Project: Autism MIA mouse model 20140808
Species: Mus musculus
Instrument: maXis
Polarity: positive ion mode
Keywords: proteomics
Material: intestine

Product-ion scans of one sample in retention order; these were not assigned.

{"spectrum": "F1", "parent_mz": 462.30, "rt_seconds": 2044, "peak_list": [[109.10, 74], [117.37, 61], [143.07, 58], [250.11, 81], [264.28, 68], [265.25, 61], [293.50, 70], [295.60, 70], [316.14, 64], [336.18, 58], [337.20, 57], [339.22, 96], [339.26, 58], [342.64, 62], [357.24, 55], [357.32, 70], [368.19, 59], [378.85, 70], [404.27, 55], [412.78, 61], [419.18, 57], [419.26, 65], [419.30, 100], [419.90, 69], [420.25, 91], [435.55, 66], [460.53, 57], [462.29, 58]]}

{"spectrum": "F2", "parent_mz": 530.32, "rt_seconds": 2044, "peak_list": [[100.49, 12], [105.07, 11], [121.10, 11], [135.08, 15], [189.57, 13], [192.19, 11], [210.19, 12], [295.15, 16], [318.04, 11], [323.24, 15], [342.31, 11], [378.91, 12], [389.31, 100], [390.31, 35], [391.31, 12], [392.32, 12], [394.84, 13], [399.77, 12], [416.91, 12], [421.28, 13], [431.60, 16], [478.34, 14], [484.73, 14], [487.75, 14], [497.25, 11], [500.75, 12], [524.27, 13], [530.32, 16]]}

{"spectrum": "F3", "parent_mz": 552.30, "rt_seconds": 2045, "peak_list": [[116.07, 38], [120.96, 37], [135.10, 43], [136.94, 35], [217.61, 34], [220.03, 39], [238.86, 32], [258.05, 32], [339.12, 40], [339.29, 44], [351.90, 36], [367.32, 33], [369.33, 33], [373.33, 32], [378.90, 37], [412.28, 37], [413.30, 33], [424.77, 41], [455.27, 34], [457.21, 33], [479.20, 32], [522.52, 35], [534.31, 36], [537.50, 33], [537.56, 38], [549.37, 44], [550.63, 32], [552.30, 100]]}

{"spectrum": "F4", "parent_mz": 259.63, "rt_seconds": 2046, "peak_list": [[72.53, 38], [87.10, 27], [100.07, 47], [105.18, 38], [117.83, 35], [121.97, 53], [136.93, 100], [136.95, 46], [140.54, 46], [149.04, 34], [154.94, 67], [155.04, 39], [159.75, 33], [161.96, 34], [172.96, 39], [177.09, 31], [178.33, 46], [178.99, 35], [189.49, 33], [192.96, 46], [200.46, 38], [207.27, 40], [210.97, 36], [213.09, 28], [216.93, 29], [228.97, 29], [234.95, 51], [238.61, 38]]}

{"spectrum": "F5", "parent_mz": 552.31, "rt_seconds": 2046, "peak_list": [[95.09, 35], [120.96, 31], [156.96, 34], [164.00, 35], [186.14, 42], [191.30, 42], [203.17, 32], [217.09, 40], [252.30, 31], [264.27, 39], [268.63, 35], [282.27, 32], [300.29, 30], [385.29, 59], [389.76, 53], [410.23, 31], [410.27, 39], [415.32, 41], [418.28, 31], [485.62, 31], [498.22, 31], [518.50, 39], [520.13, 43], [536.50, 44], [537.51, 33], [542.95, 36], [552.31, 52], [552.32, 100]]}

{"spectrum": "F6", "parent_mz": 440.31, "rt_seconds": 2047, "peak_list": [[46.33, 21], [171.11, 23], [184.08, 21], [240.04, 24], [242.00, 26], [268.12, 21], [287.63, 22], [300.30, 27], [301.28, 23], [311.18, 22], [319.05, 28], [322.66, 24], [339.22, 21], [350.29, 24], [357.61, 33], [362.70, 29], [387.11, 25], [387.31, 24], [396.62, 24], [397.11, 27], [397.28, 100], [398.28, 55], [398.31, 28], [414.86, 27], [419.89, 25], [422.29, 21], [423.31, 22], [440.31, 42]]}

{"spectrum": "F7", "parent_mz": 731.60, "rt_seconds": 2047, "peak_list": [[68.63, 10], [77.87, 9], [112.34, 11], [115.07, 9], [125.00, 10], [174.12, 11], [184.07, 100], [185.08, 30], [277.17, 12], [321.28, 11], [365.70, 12], [392.30, 10], [411.83, 11], [419.67, 9], [422.84, 9], [462.30, 10], [520.24, 10], [561.49, 12], [601.77, 13], [640.92, 12], [653.64, 11], [660.28, 9], [675.54, 10], [699.45, 10], [706.78, 10], [727.25, 11], [729.43, 9], [731.61, 23]]}

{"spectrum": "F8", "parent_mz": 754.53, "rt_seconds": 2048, "peak_list": [[105.06, 8], [110.05, 8], [146.99, 8], [162.58, 8], [167.07, 9], [170.83, 8], [177.99, 9], [183.00, 12], [184.07, 100], [184.13, 10], [263.13, 9], [278.70, 11], [327.28, 8], [388.29, 8], [389.30, 8], [395.20, 8], [399.76, 11], [414.73, 10], [538.29, 8], [551.49, 10], [571.52, 11], [700.50, 9], [702.73, 9], [726.50, 9], [750.62, 9], [751.52, 8], [754.48, 8], [754.54, 12]]}

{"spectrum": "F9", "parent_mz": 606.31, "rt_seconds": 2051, "peak_list": [[104.10, 32], [105.70, 46], [155.01, 35], [166.07, 34], [180.95, 29], [184.07, 49], [206.03, 29], [232.14, 40], [254.99, 32], [256.09, 30], [321.21, 31], [321.26, 31], [340.23, 30], [343.29, 30], [361.21, 33], [457.21, 37], [463.23, 32], [504.34, 38], [518.26, 91], [519.26, 34], [530.20, 42], [552.35, 34], [558.29, 38], [562.32, 31], [570.71, 43], [587.67, 34], [604.03, 30], [606.30, 100]]}

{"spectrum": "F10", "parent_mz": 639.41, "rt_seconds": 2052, "peak_list": [[104.11, 26], [158.99, 21], [183.29, 24], [184.07, 43], [246.98, 27], [269.19, 34], [283.03, 26], [283.58, 42], [313.29, 22], [337.64, 26], [398.76, 29], [419.26, 21], [445.40, 23], [447.29, 22], [475.18, 22], [476.22, 29], [477.21, 21], [490.28, 23], [496.36, 21], [504.34, 26], [505.34, 22], [517.20, 25], [525.28, 21], [544.34, 22], [559.25, 28], [618.99, 26], [637.62, 23], [639.42, 100]]}

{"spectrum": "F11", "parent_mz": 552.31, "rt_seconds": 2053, "peak_list": [[90.92, 50], [109.10, 48], [116.07, 70], [120.96, 67], [162.95, 43], [164.01, 36], [171.07, 36], [173.02, 37], [195.02, 39], [203.14, 39], [264.27, 43], [299.14, 42], [325.14, 38], [419.25, 45], [472.19, 37], [475.20, 36], [476.21, 36], [482.34, 36], [496.31, 38], [509.26, 76], [510.26, 47], [513.06, 40], [518.49, 39], [528.81, 47], [536.53, 45], [550.30, 40], [552.30, 100], [552.33, 81]]}

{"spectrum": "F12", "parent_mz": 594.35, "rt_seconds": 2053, "peak_list": [[104.11, 41], [146.98, 69], [164.99, 41], [165.24, 42], [167.98, 30], [184.07, 48], [233.48, 43], [237.99, 30], [252.01, 35], [271.13, 33], [315.07, 43], [322.18, 32], [338.28, 30], [340.40, 35], [422.29, 38], [475.30, 31], [523.33, 34], [524.27, 62], [525.24, 40], [525.29, 34], [546.26, 40], [552.95, 44], [564.22, 40], [569.32, 42], [591.38, 31], [592.26, 41], [592.56, 34], [594.35, 100]]}

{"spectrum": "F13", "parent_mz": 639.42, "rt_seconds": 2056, "peak_list": [[104.11, 55], [131.09, 39], [133.08, 39], [146.12, 38], [184.07, 100], [186.62, 37], [228.97, 34], [231.92, 34], [301.04, 36], [336.59, 38], [339.29, 46], [341.31, 37], [346.89, 52], [419.19, 40], [446.38, 39], [453.38, 36], [475.22, 40], [476.22, 37], [476.38, 39], [480.33, 44], [499.27, 45], [522.29, 36], [545.35, 38], [583.30, 36], [609.89, 37], [639.35, 38], [639.42, 74], [639.70, 38]]}

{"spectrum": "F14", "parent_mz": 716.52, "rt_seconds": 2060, "peak_list": [[54.27, 35], [81.58, 38], [86.10, 38], [103.26, 48], [149.14, 45], [153.05, 36], [165.16, 46], [184.08, 100], [263.24, 50], [269.15, 54], [312.68, 39], [319.26, 36], [477.22, 34], [499.28, 34], [499.79, 35], [544.32, 39], [545.35, 49], [571.27, 39], [575.51, 54], [576.50, 88], [591.27, 36], [602.31, 36], [626.79, 37], [700.48, 34], [708.89, 41], [714.49, 36], [716.53, 66], [716.60, 49]]}

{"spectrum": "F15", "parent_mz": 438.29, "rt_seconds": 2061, "peak_list": [[142.03, 20], [142.08, 28], [146.90, 25], [151.11, 22], [159.06, 22], [161.93, 19], [189.49, 20], [198.05, 28], [215.20, 22], [223.96, 21], [266.29, 100], [267.28, 26], [267.30, 23], [270.65, 29], [281.60, 26], [281.66, 22], [282.84, 22], [284.29, 42], [284.33, 29], [339.23, 20], [365.25, 21], [389.49, 19], [400.27, 21], [405.53, 25], [421.44, 22], [422.29, 33], [436.78, 22], [438.30, 79]]}

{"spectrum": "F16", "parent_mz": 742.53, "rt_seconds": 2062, "peak_list": [[51.62, 36], [84.24, 31], [104.10, 39], [123.11, 52], [125.13, 35], [135.07, 32], [181.16, 31], [184.07, 53], [209.12, 35], [265.28, 33], [266.26, 32], [313.27, 54], [324.11, 33], [339.30, 71], [340.30, 44], [461.25, 32], [479.73, 38], [480.31, 100], [481.31, 53], [502.28, 53], [600.51, 63], [601.52, 100], [601.66, 31], [602.52, 62], [644.29, 36], [723.64, 35], [739.50, 54], [742.53, 54]]}

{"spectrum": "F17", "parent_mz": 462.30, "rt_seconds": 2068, "peak_list": [[63.71, 16], [106.29, 13], [120.97, 11], [136.14, 13], [137.04, 9], [157.01, 11], [159.02, 14], [162.94, 10], [163.02, 10], [173.14, 11], [176.99, 12], [180.96, 11], [198.97, 10], [207.59, 11], [219.08, 15], [255.61, 12], [301.18, 9], [318.61, 10], [373.11, 12], [399.24, 10], [417.24, 100], [417.29, 11], [417.63, 9], [418.24, 29], [419.23, 9], [432.78, 12], [460.28, 83], [462.28, 25]]}

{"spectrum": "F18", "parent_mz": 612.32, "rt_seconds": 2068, "peak_list": [[104.11, 26], [119.87, 21], [125.00, 25], [126.49, 31], [170.03, 26], [184.07, 21], [203.00, 26], [206.05, 19], [265.25, 21], [327.01, 19], [338.94, 23], [433.21, 18], [438.32, 21], [464.22, 18], [478.86, 28], [479.19, 18], [485.26, 71], [486.28, 70], [501.25, 27], [508.75, 26], [517.28, 21], [544.34, 100], [546.35, 22], [566.31, 19], [566.34, 21], [596.34, 19], [609.30, 21], [612.31, 41]]}

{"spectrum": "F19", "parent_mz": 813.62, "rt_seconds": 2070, "peak_list": [[57.74, 12], [98.98, 15], [104.11, 24], [121.10, 13], [125.00, 11], [131.08, 12], [141.07, 14], [146.98, 18], [147.98, 13], [164.01, 22], [184.07, 100], [201.15, 11], [203.18, 12], [313.27, 11], [323.68, 17], [426.95, 11], [485.28, 19], [502.27, 12], [541.82, 15], [544.33, 22], [673.55, 13], [709.98, 12], [750.55, 23], [809.57, 26], [810.60, 21], [811.60, 22], [813.60, 24], [813.69, 12]]}

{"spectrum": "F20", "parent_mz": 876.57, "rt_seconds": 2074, "peak_list": [[98.98, 32], [111.12, 30], [146.98, 33], [184.08, 41], [279.17, 30], [284.29, 31], [311.26, 32], [325.16, 37], [337.11, 42], [364.25, 35], [367.27, 46], [420.29, 30], [438.30, 64], [455.30, 30], [502.38, 30], [522.37, 45], [533.27, 36], [544.35, 38], [545.31, 41], [623.26, 31], [625.51, 42], [798.69, 37], [808.59, 34], [809.56, 43], [872.59, 33], [874.51, 34], [874.56, 34], [876.56, 100]]}

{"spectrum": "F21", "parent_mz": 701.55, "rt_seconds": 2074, "peak_list": [[68.46, 16], [104.11, 14], [107.82, 14], [129.25, 16], [166.08, 18], [168.07, 17], [177.11, 15], [184.07, 100], [185.07, 16], [211.20, 14], [282.28, 19], [300.30, 19], [338.19, 14], [343.13, 16], [350.11, 15], [357.63, 15], [412.21, 15], [448.15, 16], [469.23, 15], [495.44, 14], [496.30, 17], [500.48, 14], [524.29, 14], [526.04, 17], [657.37, 17], [701.30, 21], [701.46, 22], [701.56, 52]]}

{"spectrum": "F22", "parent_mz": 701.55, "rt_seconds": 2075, "peak_list": [[121.10, 11], [128.83, 9], [143.05, 10], [146.98, 17], [163.15, 10], [177.12, 14], [184.07, 100], [271.97, 11], [301.28, 9], [311.27, 17], [337.26, 10], [404.15, 10], [417.24, 10], [434.27, 9], [480.35, 9], [504.32, 12], [533.87, 9], [541.21, 10], [541.98, 10], [602.21, 9], [676.95, 10], [683.86, 9], [684.31, 9], [684.72, 10], [701.23, 9], [701.50, 10], [701.57, 30], [701.61, 9]]}

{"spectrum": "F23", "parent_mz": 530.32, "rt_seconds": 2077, "peak_list": [[104.11, 39], [142.03, 46], [157.11, 43], [173.03, 57], [175.14, 53], [184.07, 35], [217.20, 43], [296.44, 42], [322.21, 43], [342.34, 45], [387.29, 63], [389.31, 100], [390.31, 82], [408.78, 44], [439.32, 36], [450.72, 38], [457.19, 53], [462.64, 40], [463.22, 40], [484.12, 37], [494.30, 54], [504.31, 37], [507.21, 41], [527.35, 39], [528.31, 42], [528.81, 38], [530.32, 84], [530.37, 51]]}

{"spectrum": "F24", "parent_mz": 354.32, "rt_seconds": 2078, "peak_list": [[48.12, 44], [52.18, 27], [85.34, 27], [104.93, 44], [125.00, 33], [129.71, 31], [151.15, 32], [157.10, 27], [163.11, 47], [167.18, 26], [177.00, 41], [177.05, 48], [184.09, 43], [185.08, 39], [234.68, 51], [264.19, 37], [287.15, 30], [295.28, 31], [308.90, 29], [315.30, 31], [331.22, 39], [331.31, 100], [332.30, 35], [335.32, 35], [336.29, 37], [349.34, 35], [352.29, 42], [354.21, 41]]}

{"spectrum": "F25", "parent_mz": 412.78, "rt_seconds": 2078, "peak_list": [[75.73, 24], [107.09, 23], [166.06, 24], [198.96, 25], [251.11, 27], [280.66, 24], [302.84, 23], [314.86, 23], [321.21, 48], [337.21, 51], [338.22, 23], [339.22, 100], [340.22, 44], [343.20, 66], [344.20, 49], [346.21, 39], [357.23, 28], [358.72, 29], [359.18, 25], [366.12, 23], [370.76, 27], [383.24, 26], [391.78, 22], [401.51, 24], [409.76, 28], [410.27, 23], [411.16, 22], [412.94, 26]]}

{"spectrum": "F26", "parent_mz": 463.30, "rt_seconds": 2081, "peak_list": [[111.12, 34], [125.00, 52], [132.48, 38], [137.07, 31], [139.11, 36], [163.02, 33], [170.09, 31], [220.06, 33], [225.44, 41], [262.86, 45], [271.66, 36], [282.65, 37], [285.10, 34], [292.31, 31], [328.91, 31], [339.21, 53], [366.72, 32], [368.21, 38], [378.17, 34], [384.26, 46], [403.28, 34], [412.78, 36], [418.25, 32], [440.27, 32], [441.36, 41], [460.28, 82], [461.29, 66], [463.30, 100]]}

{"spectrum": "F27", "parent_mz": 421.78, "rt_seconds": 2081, "peak_list": [[126.42, 66], [166.99, 45], [174.99, 51], [175.09, 53], [223.06, 49], [243.06, 59], [265.45, 55], [267.62, 52], [269.65, 57], [287.63, 59], [300.82, 76], [307.84, 49], [311.16, 59], [314.28, 69], [339.22, 100], [340.23, 48], [368.20, 53], [391.86, 47], [395.34, 50], [399.77, 92], [400.27, 50], [404.77, 53], [409.28, 58], [410.22, 64], [410.76, 47], [416.28, 58], [419.19, 49], [419.25, 55]]}

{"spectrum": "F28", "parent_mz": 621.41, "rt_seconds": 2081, "peak_list": [[133.09, 36], [136.93, 29], [184.08, 29], [189.16, 23], [192.98, 31], [247.24, 27], [337.18, 24], [361.27, 29], [362.28, 23], [365.32, 32], [388.18, 24], [391.77, 26], [439.33, 24], [440.35, 24], [447.26, 29], [465.41, 26], [483.26, 34], [534.96, 29], [554.68, 29], [597.41, 24], [597.97, 29], [603.55, 28], [618.37, 34], [618.46, 66], [619.38, 39], [619.44, 41], [619.48, 23], [621.41, 100]]}

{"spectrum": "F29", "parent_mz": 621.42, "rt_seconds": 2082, "peak_list": [[115.08, 28], [155.01, 29], [184.06, 42], [226.95, 45], [251.16, 30], [266.00, 36], [269.23, 33], [279.23, 38], [310.30, 39], [318.29, 37], [342.30, 35], [357.26, 41], [361.27, 31], [384.08, 34], [408.78, 38], [417.60, 39], [438.83, 30], [441.39, 32], [480.40, 32], [487.85, 35], [518.15, 49], [558.52, 31], [580.28, 35], [597.89, 34], [618.37, 38], [618.45, 54], [619.89, 32], [621.42, 100]]}

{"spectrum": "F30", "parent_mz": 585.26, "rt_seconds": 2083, "peak_list": [[51.15, 39], [82.20, 33], [161.14, 39], [164.01, 28], [170.11, 28], [193.00, 31], [199.12, 33], [207.83, 45], [236.14, 26], [240.91, 33], [256.12, 26], [293.51, 26], [299.14, 100], [299.81, 30], [300.14, 52], [315.00, 26], [340.18, 31], [341.31, 33], [404.76, 33], [467.29, 31], [518.93, 32], [545.35, 27], [551.83, 26], [552.42, 31], [559.75, 28], [561.34, 27], [582.28, 26], [585.27, 26]]}

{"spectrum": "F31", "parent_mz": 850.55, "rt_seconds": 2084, "peak_list": [[56.36, 29], [67.55, 37], [146.98, 30], [184.07, 100], [184.11, 38], [221.23, 33], [229.95, 25], [235.15, 26], [343.20, 23], [366.14, 26], [367.20, 28], [477.23, 23], [548.37, 27], [552.30, 25], [558.84, 23], [575.51, 24], [577.50, 39], [578.52, 27], [632.39, 26], [674.95, 41], [782.67, 25], [790.30, 27], [792.64, 25], [808.07, 35], [835.33, 29], [846.66, 24], [850.55, 71], [850.62, 25]]}

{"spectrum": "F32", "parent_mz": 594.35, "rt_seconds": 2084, "peak_list": [[122.06, 61], [140.07, 54], [146.99, 73], [158.08, 42], [176.10, 55], [220.04, 52], [272.92, 43], [286.28, 54], [313.30, 59], [463.06, 54], [519.80, 63], [524.26, 57], [529.15, 58], [535.27, 95], [537.70, 54], [538.22, 55], [542.32, 46], [542.34, 47], [543.32, 47], [555.16, 47], [573.10, 53], [578.33, 43], [591.30, 48], [591.42, 46], [591.95, 45], [592.37, 71], [594.35, 100], [594.49, 70]]}

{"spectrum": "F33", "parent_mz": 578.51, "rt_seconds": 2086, "peak_list": [[84.43, 82], [86.65, 59], [148.00, 64], [148.12, 68], [173.03, 60], [184.07, 53], [198.08, 66], [240.09, 70], [339.23, 52], [348.68, 51], [369.17, 62], [375.07, 86], [392.87, 53], [412.77, 67], [421.79, 63], [433.29, 52], [453.27, 52], [458.40, 55], [467.82, 62], [473.92, 78], [489.38, 59], [504.35, 100], [537.20, 96], [576.39, 66], [576.50, 90], [578.40, 58], [578.50, 96], [578.52, 88]]}

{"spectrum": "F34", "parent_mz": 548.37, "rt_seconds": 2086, "peak_list": [[99.75, 17], [103.04, 16], [103.55, 16], [104.11, 21], [124.99, 14], [138.92, 18], [146.99, 14], [158.50, 18], [165.26, 16], [167.58, 16], [184.07, 100], [185.08, 35], [185.11, 15], [185.99, 13], [217.03, 18], [229.22, 19], [258.12, 13], [300.83, 15], [303.15, 16], [380.25, 13], [394.73, 18], [413.28, 15], [471.85, 14], [487.27, 14], [531.35, 14], [533.29, 14], [548.31, 16], [548.37, 58]]}

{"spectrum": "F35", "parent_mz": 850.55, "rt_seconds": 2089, "peak_list": [[146.99, 43], [184.07, 100], [350.17, 39], [367.20, 50], [385.18, 38], [464.18, 35], [480.83, 49], [550.01, 37], [562.34, 35], [563.27, 35], [577.52, 36], [599.49, 58], [607.57, 37], [652.56, 37], [688.49, 41], [718.76, 39], [761.82, 35], [782.58, 55], [785.48, 37], [801.15, 35], [802.51, 40], [803.27, 37], [808.00, 56], [817.11, 41], [848.50, 40], [850.50, 37], [850.55, 53], [850.58, 44]]}

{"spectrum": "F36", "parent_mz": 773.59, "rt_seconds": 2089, "peak_list": [[83.41, 22], [121.10, 22], [122.76, 27], [146.10, 21], [146.99, 22], [147.02, 32], [178.46, 28], [182.11, 21], [184.07, 100], [186.08, 21], [188.34, 27], [233.16, 21], [282.67, 28], [385.27, 22], [472.15, 22], [573.50, 21], [587.89, 29], [601.06, 21], [601.22, 22], [628.55, 26], [629.53, 26], [759.61, 27], [769.61, 25], [770.55, 40], [770.60, 25], [771.50, 32], [773.59, 33], [773.64, 35]]}

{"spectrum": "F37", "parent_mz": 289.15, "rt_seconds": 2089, "peak_list": [[57.96, 9], [106.55, 33], [112.99, 28], [127.88, 18], [138.15, 4], [166.23, 21], [183.65, 34], [183.81, 10], [228.99, 28], [233.09, 25], [267.06, 24], [276.18, 22], [277.15, 36], [277.44, 11], [287.30, 14], [289.16, 100]]}

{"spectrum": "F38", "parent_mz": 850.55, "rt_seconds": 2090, "peak_list": [[95.09, 30], [136.82, 31], [144.07, 36], [145.05, 39], [148.97, 39], [184.07, 100], [185.07, 35], [186.09, 36], [197.05, 33], [207.06, 33], [294.95, 35], [309.10, 37], [319.27, 39], [345.19, 35], [385.28, 36], [441.27, 31], [477.26, 36], [508.56, 37], [585.27, 40], [598.50, 52], [649.50, 31], [695.97, 34], [723.48, 33], [726.79, 36], [762.21, 37], [782.56, 66], [831.43, 32], [850.53, 50]]}

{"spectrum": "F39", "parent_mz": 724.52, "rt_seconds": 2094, "peak_list": [[47.89, 64], [95.09, 88], [119.06, 83], [120.97, 74], [126.01, 65], [146.98, 64], [155.01, 55], [178.88, 77], [184.07, 81], [220.22, 61], [279.18, 64], [318.26, 80], [335.15, 71], [361.28, 83], [362.29, 57], [364.26, 59], [366.27, 64], [431.88, 67], [467.29, 57], [467.80, 74], [541.47, 57], [543.43, 78], [545.17, 57], [610.39, 70], [691.29, 100], [691.73, 65], [722.51, 68], [723.00, 57]]}

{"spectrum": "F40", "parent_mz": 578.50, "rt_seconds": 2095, "peak_list": [[148.00, 47], [179.18, 56], [184.07, 53], [197.48, 46], [202.16, 46], [321.21, 40], [393.24, 54], [398.88, 40], [410.26, 68], [411.78, 42], [412.77, 100], [414.44, 67], [414.75, 52], [415.77, 58], [423.77, 50], [453.29, 60], [484.92, 50], [518.25, 43], [528.44, 41], [531.79, 41], [539.27, 51], [540.13, 47], [575.33, 40], [576.49, 50], [578.27, 57], [578.34, 40], [578.40, 77], [578.51, 78]]}

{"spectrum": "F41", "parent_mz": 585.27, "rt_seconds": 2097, "peak_list": [[56.30, 18], [129.66, 17], [138.77, 12], [151.11, 12], [172.47, 13], [199.41, 16], [226.96, 16], [237.11, 15], [239.03, 12], [244.19, 14], [249.06, 16], [254.11, 14], [255.10, 13], [285.13, 18], [298.12, 12], [299.14, 100], [300.14, 40], [330.16, 17], [390.87, 18], [407.19, 20], [415.76, 14], [473.19, 15], [525.20, 14], [539.17, 12], [583.27, 17], [583.36, 12], [583.42, 13], [585.37, 20]]}

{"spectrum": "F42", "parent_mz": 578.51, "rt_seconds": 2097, "peak_list": [[104.11, 36], [146.02, 34], [149.00, 33], [184.08, 36], [288.92, 32], [335.09, 35], [341.32, 37], [363.21, 38], [377.48, 40], [380.33, 36], [383.26, 36], [401.79, 35], [412.78, 30], [415.79, 42], [422.29, 32], [440.08, 37], [479.35, 31], [504.41, 37], [548.65, 37], [568.67, 38], [575.35, 33], [575.44, 32], [575.58, 39], [576.50, 30], [576.51, 100], [578.39, 80], [578.50, 57], [578.51, 42]]}

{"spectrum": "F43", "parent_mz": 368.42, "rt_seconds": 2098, "peak_list": [[50.61, 16], [97.23, 12], [124.99, 15], [130.10, 14], [180.95, 14], [183.17, 15], [184.08, 15], [190.07, 13], [204.08, 19], [217.07, 19], [245.10, 12], [247.24, 14], [251.62, 13], [264.28, 46], [265.27, 16], [266.29, 14], [270.13, 12], [284.29, 18], [303.84, 16], [308.29, 14], [319.89, 16], [340.88, 13], [347.69, 16], [354.19, 17], [366.37, 16], [368.36, 15], [368.42, 100], [368.51, 14]]}

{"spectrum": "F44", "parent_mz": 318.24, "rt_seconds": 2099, "peak_list": [[89.15, 70], [149.06, 57], [225.58, 86], [233.19, 70], [253.19, 44], [261.00, 56], [266.18, 36], [271.20, 51], [276.15, 64], [283.87, 71], [284.03, 64], [301.21, 49], [301.23, 50], [307.37, 33], [309.29, 14], [310.14, 17], [314.26, 47], [318.18, 34], [318.24, 100]]}

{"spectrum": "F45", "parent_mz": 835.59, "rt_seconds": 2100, "peak_list": [[104.11, 30], [110.02, 24], [147.00, 20], [150.00, 21], [154.08, 25], [176.99, 24], [184.07, 100], [185.99, 23], [193.41, 23], [200.62, 25], [207.99, 23], [228.08, 22], [262.06, 21], [298.14, 22], [305.24, 22], [342.30, 21], [361.20, 26], [374.20, 23], [385.28, 20], [398.26, 24], [492.24, 25], [534.07, 22], [642.36, 21], [650.52, 23], [654.43, 21], [767.97, 25], [835.38, 25], [835.62, 56]]}

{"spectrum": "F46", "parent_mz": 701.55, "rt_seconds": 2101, "peak_list": [[64.51, 10], [64.84, 8], [114.19, 8], [139.95, 8], [180.71, 13], [184.07, 100], [185.07, 18], [217.12, 11], [251.20, 10], [286.28, 7], [311.25, 8], [321.20, 8], [337.28, 13], [412.76, 9], [434.26, 7], [497.25, 7], [517.46, 8], [540.18, 9], [543.52, 8], [544.54, 8], [546.30, 9], [569.73, 9], [600.51, 10], [640.33, 8], [685.53, 9], [698.35, 7], [699.42, 8], [701.55, 38]]}

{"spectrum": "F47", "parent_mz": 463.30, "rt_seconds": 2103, "peak_list": [[137.06, 24], [137.14, 15], [159.06, 19], [173.01, 24], [194.16, 19], [234.59, 22], [273.43, 18], [325.88, 24], [338.19, 25], [339.22, 23], [340.34, 21], [343.19, 22], [393.18, 28], [403.29, 24], [404.30, 17], [409.75, 15], [415.18, 20], [415.73, 24], [417.22, 15], [417.81, 25], [419.16, 17], [421.80, 25], [423.29, 16], [424.29, 22], [460.28, 29], [460.78, 29], [463.26, 33], [463.30, 100]]}

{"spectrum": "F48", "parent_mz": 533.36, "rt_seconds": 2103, "peak_list": [[45.78, 18], [95.01, 12], [184.08, 15], [197.78, 14], [264.26, 20], [300.35, 12], [306.92, 13], [328.30, 13], [328.89, 12], [358.17, 20], [370.26, 20], [375.28, 15], [396.15, 14], [401.74, 16], [409.75, 15], [429.85, 21], [446.85, 20], [457.35, 12], [463.29, 14], [465.23, 19], [465.32, 18], [465.36, 13], [473.28, 12], [492.81, 15], [496.92, 13], [531.33, 15], [531.40, 14], [533.37, 100]]}

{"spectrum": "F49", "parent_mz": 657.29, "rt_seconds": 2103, "peak_list": [[55.33, 6], [79.24, 5], [116.46, 7], [184.10, 5], [197.05, 6], [201.92, 6], [205.15, 5], [234.42, 6], [246.13, 5], [256.14, 5], [271.14, 8], [285.97, 5], [286.71, 6], [298.41, 6], [298.77, 5], [299.14, 100], [300.14, 15], [305.54, 7], [305.58, 6], [347.18, 6], [370.33, 5], [371.16, 86], [372.16, 19], [400.27, 6], [553.27, 5], [618.42, 5], [654.96, 8], [655.28, 7]]}

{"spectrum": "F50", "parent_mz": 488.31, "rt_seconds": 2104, "peak_list": [[127.04, 31], [164.02, 33], [177.11, 26], [179.99, 23], [184.08, 26], [295.21, 22], [333.21, 29], [350.19, 20], [381.33, 19], [395.93, 23], [404.28, 46], [416.31, 34], [420.17, 26], [427.26, 24], [428.27, 34], [433.18, 31], [439.72, 23], [445.26, 100], [445.29, 29], [472.57, 20], [485.30, 32], [485.37, 24], [485.80, 33], [486.29, 23], [486.39, 37], [488.26, 21], [488.31, 81], [488.43, 25]]}

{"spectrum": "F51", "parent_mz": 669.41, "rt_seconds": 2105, "peak_list": [[104.11, 32], [128.52, 18], [174.01, 18], [229.21, 21], [270.49, 29], [270.99, 26], [287.00, 26], [304.21, 21], [331.11, 20], [363.67, 19], [483.45, 20], [496.35, 20], [506.77, 23], [519.38, 20], [555.98, 19], [572.26, 20], [587.79, 21], [604.34, 24], [617.77, 19], [629.26, 24], [631.91, 25], [634.20, 20], [637.46, 20], [663.33, 20], [667.32, 20], [667.39, 24], [669.33, 23], [669.41, 100]]}
